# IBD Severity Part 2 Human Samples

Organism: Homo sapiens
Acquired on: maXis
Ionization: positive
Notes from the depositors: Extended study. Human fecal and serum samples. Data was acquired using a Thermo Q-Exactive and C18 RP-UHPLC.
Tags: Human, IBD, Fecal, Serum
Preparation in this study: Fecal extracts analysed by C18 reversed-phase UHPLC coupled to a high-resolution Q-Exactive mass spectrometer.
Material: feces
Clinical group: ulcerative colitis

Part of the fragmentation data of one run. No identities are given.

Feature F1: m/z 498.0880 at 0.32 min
110.061 98
136.041 173
154.051 252
161.986 49
179.998 177
191.998 484
193.005 64
198.009 200
210.007 835
211.013 64
216.018 92
223.986 141
228.018 999
229.023 83
246.029 418
247.033 47
283.040 49
319.063 106
327.031 163
337.071 68
345.041 294
363.051 311
364.056 47
375.019 50
382.984 86
393.029 112

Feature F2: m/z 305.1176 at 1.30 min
80.050 24
81.059 36
84.044 28
106.063 25
123.068 25
124.076 129
134.061 999
135.064 70
136.066 20
152.071 294
174.061 27
194.012 48
200.901 19
212.032 30

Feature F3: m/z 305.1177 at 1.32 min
79.056 47
91.055 26
96.082 51
106.065 26
108.044 21
123.068 17
124.076 84
134.061 999
135.063 114
152.071 465
153.074 39
158.083 24
167.073 25
176.005 36
194.011 26
212.029 16
241.102 29
269.099 22

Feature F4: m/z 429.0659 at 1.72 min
152.070 83
178.052 185
190.019 215
196.062 281
198.011 84
208.026 346
226.040 485
234.008 206
239.031 168
244.053 57
252.019 407
261.025 90
263.017 60
270.027 555
272.029 65
288.039 138
289.037 57
341.078 165
343.074 81
359.095 149
367.061 162
368.072 63
385.070 999
386.073 206
403.081 317
411.048 59
423.015 113
424.014 59

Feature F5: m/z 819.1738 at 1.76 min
196.064 16
218.045 22
240.023 20
385.076 120
386.076 14
403.081 115
429.061 522
430.067 119
431.065 38
433.053 24
440.873 11
447.072 999
448.074 211
449.077 33
450.073 11
451.039 11
451.065 15
465.089 24
470.091 10
473.039 10
624.117 24
625.110 14

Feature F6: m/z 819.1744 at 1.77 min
218.042 15
219.039 18
234.003 22
252.018 12
270.024 20
341.080 15
385.069 185
386.073 38
403.083 86
411.052 12
415.089 11
429.061 583
430.066 91
431.067 34
434.061 17
447.071 999
448.076 209
449.075 76
450.078 16
451.040 12
466.088 16
624.112 27
644.006 13

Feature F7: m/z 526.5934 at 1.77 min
136.039 102
178.050 352
179.055 133
196.061 700
197.064 164
252.020 213
261.019 149
332.035 999
403.084 139
415.077 122
429.060 111
441.035 141
445.031 260
447.070 132
467.003 236
469.049 121
473.029 130
485.018 519
486.021 133
503.030 95

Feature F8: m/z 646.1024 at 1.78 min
148.065 28
178.050 29
196.066 60
218.042 59
360.010 39
369.031 45
441.035 36
441.534 31
448.036 387
448.534 165
449.044 46
450.037 109
451.043 184
452.040 27
459.509 24
469.055 81
470.061 26
471.049 26
488.984 25
495.009 24
565.925 24
644.010 999

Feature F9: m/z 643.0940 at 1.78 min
218.045 75
240.022 59
251.982 55
383.036 83
427.024 112
441.041 71
444.025 94
445.034 999
446.035 368
448.033 868
448.537 345
449.033 156
449.534 53
451.039 186
451.181 43
452.057 49
463.044 45
469.055 132
488.991 50

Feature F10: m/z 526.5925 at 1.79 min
137.050 76
178.049 367
196.062 999
218.042 120
240.029 157
252.018 224
261.024 122
270.035 92
328.069 79
332.033 757
350.001 158
427.021 89
428.029 90
441.028 88
445.032 107
459.039 90
460.512 85
467.007 388
468.012 122
482.974 77
485.022 515
486.016 130

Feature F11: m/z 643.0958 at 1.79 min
196.062 49
218.046 136
219.047 72
251.979 56
269.996 51
360.017 76
369.021 68
380.809 39
381.080 42
383.031 72
384.041 42
427.023 95
428.016 57
441.045 66
444.022 39
445.033 723
446.040 121
447.031 73
448.032 999
448.536 303
449.037 169
450.028 97
451.048 147
457.038 41
463.040 150
469.053 101

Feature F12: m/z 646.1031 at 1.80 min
196.059 23
218.043 112
219.049 25
240.023 20
360.023 28
369.019 40
439.017 23
441.032 28
448.033 410
448.538 167
449.037 40
450.033 21
451.042 152
452.044 65
453.042 26
469.049 102
482.979 20
545.558 25
644.009 999

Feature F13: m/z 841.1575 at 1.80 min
218.044 546
219.049 75
240.025 179
434.054 32
441.040 61
441.536 37
448.033 654
448.538 168
449.037 48
450.048 32
451.042 657
452.047 170
453.055 81
456.018 42
457.017 37
457.060 40
469.055 486
470.054 102
489.003 39
495.007 34
538.566 29
644.012 999
645.011 149
662.059 49
668.082 32
684.049 102
685.039 82
690.056 59

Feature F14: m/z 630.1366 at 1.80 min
178.049 50
196.035 90
196.061 157
197.040 12
218.045 27
240.025 999
241.027 109
386.069 12
389.057 16
389.099 36
399.128 11
415.072 229
416.074 78
417.069 17
435.078 37
451.047 39
469.053 26
471.030 30
472.031 12
473.027 16
474.038 12
482.978 32

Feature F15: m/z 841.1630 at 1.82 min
196.057 45
218.044 516
240.025 244
360.010 31
441.050 54
448.037 527
448.533 196
449.046 39
450.028 50
451.043 999
452.042 140
453.043 68
455.039 52
457.062 162
469.053 332
470.014 35
470.053 80
471.035 36
644.012 815
645.014 82
647.020 30
662.045 29
662.076 46
684.047 102
685.048 50
690.042 51
691.062 44
715.960 33

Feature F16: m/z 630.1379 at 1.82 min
178.052 90
196.035 153
196.061 78
197.065 22
214.046 17
218.042 16
240.025 999
241.026 119
389.067 33
407.055 21
415.071 223
416.070 33
435.076 76
451.049 72
453.030 17
471.031 20
480.979 16
500.992 20

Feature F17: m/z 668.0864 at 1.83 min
196.063 73
240.034 63
327.026 55
395.478 85
429.035 75
441.045 47
453.019 80
471.048 70
473.021 118
528.991 61
622.030 999
623.029 142

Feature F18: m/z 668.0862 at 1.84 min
218.040 101
376.051 55
408.002 82
426.440 50
447.041 60
448.033 53
471.027 101
474.022 82
475.019 62
475.494 57
491.027 66
558.013 68
622.033 999
622.971 61
623.032 270

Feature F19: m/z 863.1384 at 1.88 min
218.043 579
240.025 999
241.026 172
468.002 137
469.025 112
470.012 106
473.024 698
474.026 176
479.044 167
487.025 119
489.010 126
491.040 260
557.540 262
567.542 113
569.522 113
575.519 107
622.027 133
662.061 410
662.564 117
663.069 177
664.051 157
665.064 98
668.076 442
669.083 129
670.054 127
674.080 109
699.998 102
706.031 105

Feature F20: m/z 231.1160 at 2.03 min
70.981 26
84.080 25
84.960 101
91.055 36
103.057 40
104.050 26
115.056 70
117.057 81
118.065 86
128.062 49
129.069 29
130.066 333
131.067 45
141.070 56
143.074 999
144.077 154
146.059 90
147.062 25
154.066 85
155.071 70
156.083 162
157.086 125
158.097 774
159.099 65
167.074 130
168.081 532
169.085 57

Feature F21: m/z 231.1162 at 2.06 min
74.022 22
84.959 42
93.059 20
106.066 21
115.056 106
116.058 42
117.059 108
118.066 213
128.060 43
129.068 27
130.065 234
131.082 32
142.063 31
143.073 999
144.078 225
146.061 46
154.065 121
155.064 24
156.081 308
157.090 130
158.096 555
159.101 75
167.075 88
168.083 341
169.085 53
214.087 19

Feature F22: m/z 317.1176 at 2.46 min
72.080 45
84.960 92
86.096 58
91.054 585
102.094 49
107.051 157
115.040 48
118.065 119
119.050 330
136.076 999
195.058 63
235.057 44

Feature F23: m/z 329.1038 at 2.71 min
91.054 59
120.081 44
136.075 166
176.058 61
191.074 40
204.078 39
224.047 64
227.073 38
238.072 73
239.080 50
249.048 42
251.056 135
266.071 73
276.051 173
277.039 36
293.051 49
294.062 999
295.065 141
311.091 41
312.071 223

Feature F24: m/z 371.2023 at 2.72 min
58.963 52
70.064 75
117.072 100
118.071 50
132.080 63
133.066 36
148.080 43
160.076 999
161.080 87
162.089 61
194.117 58
204.101 56
209.043 39
212.130 169
213.135 45
224.132 95
226.078 43
226.153 36
247.934 41
250.934 45
255.087 53
311.953 55
325.140 77
354.163 38

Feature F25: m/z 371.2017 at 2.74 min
86.096 42
115.057 32
117.057 69
130.065 35
132.083 40
133.067 47
134.095 50
152.107 57
160.076 999
161.078 46
212.126 195
213.082 32
217.097 41
229.080 47
239.956 32
247.939 34
277.113 37
295.118 33
307.121 109
313.132 50
325.135 146
335.953 34
343.141 76
371.197 182

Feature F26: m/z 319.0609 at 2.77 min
129.076 46
132.044 298
133.047 58
156.047 57
159.054 147
171.059 77
186.926 39
187.050 54
199.049 53
203.023 44
215.085 40
227.048 134
239.046 126
242.082 48
245.061 59
246.060 57
255.039 175
256.043 48
283.035 999
284.039 107
285.038 50
301.046 151

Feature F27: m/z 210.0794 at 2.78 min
80.050 529
81.033 48
84.961 101
92.050 39
95.048 32
108.045 999
109.050 35
110.059 27
133.064 35
136.040 332
136.077 24
137.044 31
140.960 26
149.050 31
164.015 22
164.070 33
176.982 23
192.065 110

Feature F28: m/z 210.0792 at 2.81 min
65.039 65
77.040 23
80.050 692
81.032 26
81.057 27
84.958 72
92.051 62
95.038 46
108.045 999
109.030 30
109.049 62
110.060 45
136.040 421
137.041 64
140.957 34
148.025 49
192.065 124

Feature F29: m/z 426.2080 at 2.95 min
85.027 29
122.065 34
129.104 48
136.076 145
175.088 25
185.062 28
195.112 29
201.106 27
211.102 30
221.106 26
222.099 26
227.123 49
229.158 25
255.113 280
256.116 79
259.111 40
273.124 999
274.127 91
275.132 27
291.135 51
332.073 29
333.069 36
337.111 27
368.931 31
388.057 268
389.075 44
406.066 62
407.064 28

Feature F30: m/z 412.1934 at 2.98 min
104.056 55
108.045 50
123.068 40
124.077 192
136.078 52
138.091 663
139.095 72
166.095 36
168.067 111
200.073 235
208.106 30
214.088 41
228.100 32
255.112 697
257.089 55
259.108 65
260.093 438
261.095 72
273.124 999
274.125 111
275.104 80
277.118 210
300.113 39
374.020 43
377.078 57
378.090 32
379.129 34
395.084 38

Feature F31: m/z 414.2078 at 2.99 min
94.065 13
108.045 46
123.067 29
124.076 73
138.091 537
139.095 60
150.054 20
168.066 51
186.093 14
200.071 181
201.075 40
213.103 45
214.086 22
217.098 12
227.119 65
229.095 15
232.096 26
255.114 437
256.117 60
257.094 41
259.109 32
260.092 294
261.095 42
273.124 999
274.126 179
275.109 22
277.120 92
278.122 18

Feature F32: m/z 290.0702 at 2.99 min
131.037 168
132.044 102
146.059 102
156.047 176
157.052 123
159.032 176
160.041 90
160.075 136
170.060 102
173.048 264
184.038 276
185.048 669
186.052 125
188.072 298
200.035 95
200.073 202
201.043 726
202.045 154
212.034 121
213.042 272
216.066 716
217.068 111
229.038 575
244.062 573
245.062 143
247.049 116
272.056 999
273.059 135

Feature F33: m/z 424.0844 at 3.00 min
112.090 26
129.103 38
136.080 27
203.045 63
214.048 24
268.137 40
271.885 24
273.124 68
276.077 33
302.900 26
304.074 73
332.069 129
334.044 31
360.065 98
375.045 26
387.995 25
388.058 999
389.059 355
406.068 302
406.134 23
407.073 154
408.071 46

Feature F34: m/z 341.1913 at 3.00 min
70.067 99
86.099 93
120.045 173
144.081 999
145.084 84
148.040 644
160.079 61
166.051 283
167.053 44
180.103 84
198.115 71
236.132 55
252.019 45
292.037 48
294.149 49
341.188 69

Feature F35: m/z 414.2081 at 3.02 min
70.066 16
89.060 92
108.044 62
123.069 34
124.075 116
133.088 61
138.092 456
139.097 22
168.068 65
200.071 143
201.072 43
213.102 43
214.103 29
227.118 35
232.099 22
255.113 312
256.115 36
257.091 28
259.103 27
260.092 446
261.093 43
273.125 999
274.124 118
275.108 30
277.121 115
278.118 25
287.977 20
378.132 17

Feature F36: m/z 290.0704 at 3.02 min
117.059 177
131.037 157
145.053 316
156.045 260
157.053 153
159.031 192
160.040 202
160.075 111
170.062 138
173.047 454
184.040 305
185.048 790
188.072 316
200.038 123
200.069 258
201.043 963
202.049 143
212.034 267
213.042 667
215.056 134
216.066 742
228.065 168
229.038 999
244.060 893
245.064 115
272.054 971
273.059 268
290.069 116

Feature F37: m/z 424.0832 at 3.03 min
84.044 62
98.060 61
120.079 127
136.044 51
195.091 50
217.141 51
226.049 50
248.079 52
288.072 59
304.073 115
306.902 51
315.180 49
332.068 91
333.075 54
334.045 54
360.059 73
361.063 50
377.150 55
388.057 999
389.057 191
406.066 283

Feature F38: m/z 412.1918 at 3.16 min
108.046 110
122.061 99
136.075 433
137.079 121
138.092 69
162.057 100
163.057 71
164.985 52
168.069 104
200.073 98
201.072 72
213.098 77
217.100 84
227.124 65
229.016 50
231.155 53
247.039 48
255.113 206
256.113 131
260.092 230
261.024 60
261.093 134
269.111 52
273.125 999
274.124 108
318.910 52

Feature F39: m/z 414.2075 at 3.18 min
108.044 122
123.069 31
124.075 127
136.076 25
138.092 663
139.095 37
140.072 19
150.056 24
168.068 125
190.087 23
200.072 199
201.073 27
213.103 47
214.086 42
227.119 52
228.121 18
229.100 21
255.113 441
256.100 58
257.096 53
259.110 30
260.093 390
261.096 58
273.124 999
274.126 209
275.104 39
277.119 163
278.130 27

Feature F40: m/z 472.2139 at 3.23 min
70.065 25
86.099 17
96.082 13
107.050 13
124.075 59
136.079 14
138.092 97
164.071 13
182.081 43
183.089 33
253.098 19
271.107 14
281.090 24
299.104 839
300.105 122
301.113 16
302.100 11
310.089 12
317.115 999
318.116 253
319.120 28
320.154 11
335.124 93
376.652 11
451.202 11

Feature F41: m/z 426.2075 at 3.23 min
84.080 56
136.076 146
182.083 41
213.104 52
214.108 37
218.030 41
227.114 67
234.158 39
255.114 301
256.119 80
273.124 999
274.126 76
289.948 37
304.117 69
321.071 37
325.975 53
327.162 37
371.094 39
387.073 40
406.074 37

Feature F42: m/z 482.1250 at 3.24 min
120.046 58
120.078 45
136.043 34
136.075 42
148.041 407
149.043 39
152.110 34
166.051 999
166.085 43
167.053 66
239.078 34
281.059 55
283.069 41
299.068 48
329.109 56
335.180 39
372.348 35
395.181 64
465.126 39

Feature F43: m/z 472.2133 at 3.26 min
86.097 14
100.079 12
124.076 66
129.102 14
138.092 113
154.085 14
182.082 69
183.087 16
198.125 13
257.091 13
271.107 24
281.093 83
282.090 21
286.094 12
299.104 948
300.106 197
301.110 50
317.114 999
318.117 245
319.121 31
326.127 12
330.099 11
335.126 68
336.128 24

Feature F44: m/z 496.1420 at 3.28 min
80.009 30
86.096 89
128.072 35
129.068 35
136.073 50
162.055 598
163.060 79
180.067 999
181.070 205
182.072 35
281.057 218
282.065 39
299.066 769
300.069 114
301.079 56
307.072 34
317.078 370
318.087 30
339.093 89
387.720 31
416.086 45
458.103 42
460.075 46
462.170 31
464.053 32
476.113 58
494.130 46
494.236 37

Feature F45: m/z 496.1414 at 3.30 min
86.097 38
106.066 41
120.083 38
129.103 36
130.087 34
134.058 35
136.039 51
162.055 508
163.061 80
178.049 21
180.067 999
181.068 110
202.058 23
211.111 22
271.115 23
281.057 138
282.061 49
299.068 577
300.068 178
301.071 32
317.078 373
318.084 48
354.118 24
458.099 74
459.103 31
476.112 92
477.107 22
494.120 33

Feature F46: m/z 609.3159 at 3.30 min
120.082 15
130.052 14
138.091 49
140.069 16
255.114 17
267.138 16
269.058 22
271.064 14
287.073 29
305.081 55
317.108 15
373.236 13
408.111 15
429.256 15
432.120 42
433.116 18
436.112 19
437.111 18
450.125 42
454.128 24
455.131 22
467.118 14
468.140 121
469.145 39
482.653 17
487.211 16
591.139 16
609.312 999

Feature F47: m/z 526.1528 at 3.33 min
86.094 57
129.104 32
137.063 33
161.066 37
180.104 34
213.161 35
227.104 57
241.075 30
320.056 33
334.091 29
337.101 36
383.123 30
428.089 32
447.113 35
461.108 32
472.114 106
488.120 33
489.044 57
490.050 33
490.125 999
491.127 273
492.127 58
506.119 67
508.137 769
509.136 283
510.146 102
524.256 41
526.149 450

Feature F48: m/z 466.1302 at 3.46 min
70.065 21
180.101 19
229.154 21
241.060 29
330.123 22
336.130 20
339.199 23
355.063 24
374.915 20
377.144 20
402.104 63
412.058 53
428.090 31
430.105 999
431.109 339
432.108 64
448.078 58
448.116 701
449.115 165
450.119 22
466.126 125

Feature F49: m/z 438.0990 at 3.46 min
129.103 19
163.041 14
171.117 14
182.068 15
196.093 16
201.065 24
249.135 14
256.117 14
277.057 14
283.031 19
295.065 17
308.041 16
317.183 14
318.084 15
339.124 15
345.917 15
346.080 24
358.078 27
374.078 55
383.110 14
402.073 999
403.074 232
404.080 30
420.082 403
421.088 98
422.089 18

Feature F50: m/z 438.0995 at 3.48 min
70.065 32
86.097 39
165.114 32
182.041 29
199.100 27
249.126 27
257.112 28
273.121 25
274.060 29
275.088 28
301.058 38
318.085 54
322.047 36
330.084 30
346.089 53
358.090 44
374.082 55
375.097 28
388.109 25
402.074 999
403.075 187
404.075 49
420.084 307
421.088 131
438.095 59

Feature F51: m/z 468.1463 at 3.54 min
86.099 68
101.072 79
132.080 64
136.078 83
145.101 65
153.042 69
243.087 160
299.102 72
303.078 80
315.096 88
329.083 104
359.070 78
375.081 94
378.105 161
402.059 61
404.118 175
414.112 353
415.120 78
430.102 138
431.108 65
432.119 999
433.123 408
448.105 103
449.117 71
450.132 930
451.133 250
452.127 84
468.139 246
